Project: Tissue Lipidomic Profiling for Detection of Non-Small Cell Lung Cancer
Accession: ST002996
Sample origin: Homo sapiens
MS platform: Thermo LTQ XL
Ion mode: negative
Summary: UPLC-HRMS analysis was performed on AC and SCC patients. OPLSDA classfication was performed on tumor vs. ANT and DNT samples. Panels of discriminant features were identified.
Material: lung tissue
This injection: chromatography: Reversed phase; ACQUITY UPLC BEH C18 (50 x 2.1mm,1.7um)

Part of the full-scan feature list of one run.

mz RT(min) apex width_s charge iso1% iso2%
719.4851 8.04 6.1e4 24 - - -
132.0187 8.06 8.6e4 30 - - -
778.6200 8.06 8.3e4 9 - - -
818.5676 8.06 8.3e4 14 - - -
532.9238 8.06 4.4e4 19 - - -
181.0704 8.06 4.1e4 17 - - -
812.5784 8.08 2.2e5 12 - - -
182.0175 8.08 6.5e4 42 - - -
265.1474 8.08 4.8e4 10 - - -
770.5695 8.09 3.1e5 19 1 44 -
825.5649 8.09 1.9e5 15 - - -
899.5806 8.09 1.5e5 18 - - -
820.5614 8.09 1.4e5 20 - - -
830.6575 8.09 1.2e5 17 - - -
144.0439 8.09 8.7e4 17 - - -
171.1012 8.09 5.3e4 34 - - -
281.2479 8.09 4.3e4 9 - - -
207.6491 8.13 9.9e4 22 - - -
129.0177 8.13 8.0e4 46 - - -
822.5608 8.13 7.7e4 8 - - -
847.5819 8.13 6.2e4 9 - - -
753.5256 8.13 6.0e4 12 - - -
862.5942 8.13 5.9e4 14 - - -
171.0648 8.13 4.7e4 17 - - -
155.0347 8.13 3.6e4 11 - - -
830.5085 8.17 1.8e5 24 - - -
830.4857 8.17 7.6e4 9 - - -
147.0284 8.17 6.2e4 18 - - -
117.0177 8.17 5.5e4 12 - - -
874.6162 8.19 2.5e5 19 1 45 -
180.0300 8.19 8.2e4 35 - - -
720.5450 8.19 5.8e4 18 - - -
139.0133 8.19 4.6e4 18 - - -
213.9882 8.19 4.4e4 27 - - -
159.0015 8.19 4.0e4 14 - - -
898.5787 8.20 1.8e5 22 - - -
821.5649 8.20 7.9e4 24 - - -
148.9977 8.22 4.1e5 8 1 10 -
854.6424 8.22 1.7e5 20 - - -
831.5121 8.22 1.0e5 18 - - -
868.6052 8.22 7.0e4 27 - - -
148.0137 8.22 6.6e4 34 - - -
538.5184 8.22 6.0e4 6 - - -
155.0083 8.22 5.6e4 45 - - -
207.8999 8.22 5.0e4 20 - - -
138.0082 8.22 5.0e4 19 - - -
687.5433 8.22 4.3e4 10 - - -
568.4938 8.22 4.2e4 9 - - -
761.5168 8.24 2.7e5 20 - - -
136.0136 8.24 1.3e5 28 - - -
576.4927 8.24 1.1e5 15 - - -
186.1121 8.24 5.0e4 24 - - -
151.0385 8.24 3.8e4 7 - - -
140.0238 8.24 3.6e4 17 - - -
101.0227 8.24 3.5e4 7 - - -
853.6424 8.26 4.8e5 38 1 30 11
772.5937 8.26 3.6e5 16 1 51 -
185.0092 8.26 2.4e5 345 - - -
169.0142 8.26 2.4e5 350 - - -
864.6085 8.26 1.0e5 39 - - -
901.5803 8.26 6.8e4 26 - - -
671.4651 8.26 4.4e4 12 - - -
184.0250 8.26 3.9e4 16 - - -
853.5784 8.28 1.6e5 29 - - -
211.0353 8.28 1.1e5 46 - - -
161.0090 8.28 1.0e5 26 - - -
141.0190 8.28 7.4e4 13 - - -
146.0232 8.28 6.3e4 32 - - -
249.9773 8.28 6.0e4 13 - - -
790.6145 8.28 5.9e4 12 - - -
179.0548 8.28 5.7e4 20 - - -
755.5415 8.28 5.6e4 24 - - -
134.8635 8.28 4.8e4 17 - - -
127.0133 8.28 3.9e4 8 - - -
209.0091 8.28 3.8e4 16 - - -
686.5114 8.30 6.7e4 28 - - -
739.5378 8.30 6.5e4 19 - - -
228.1595 8.30 3.6e4 8 - - -
764.5502 8.32 8.3e4 26 - - -
596.4709 8.32 7.3e4 9 - - -
223.1328 8.32 5.8e4 22 - - -
215.0198 8.32 5.8e4 20 - - -
904.5907 8.32 5.7e4 25 - - -
796.5162 8.32 4.7e4 7 - - -
109.9979 8.32 4.3e4 10 - - -
238.8905 8.32 3.4e4 7 - - -
748.5666 8.35 2.2e5 85 - - -
157.0491 8.35 5.2e4 32 - - -
125.0228 8.35 4.9e4 17 - - -
173.0084 8.35 3.6e4 12 - - -
183.0298 8.37 1.2e5 242 - - -
867.6294 8.37 1.1e5 26 - - -
1025.1609 8.37 8.8e4 23 - - -
236.1043 8.37 4.7e4 21 - - -
840.6100 8.39 4.9e5 25 1 51 17
148.9977 8.39 4.1e5 11 - - -
119.0234 8.39 8.2e4 50 - - -
171.0186 8.39 5.9e4 20 - - -
313.2378 8.39 3.6e4 11 - - -
749.5761 8.41 9.0e4 59 - - -
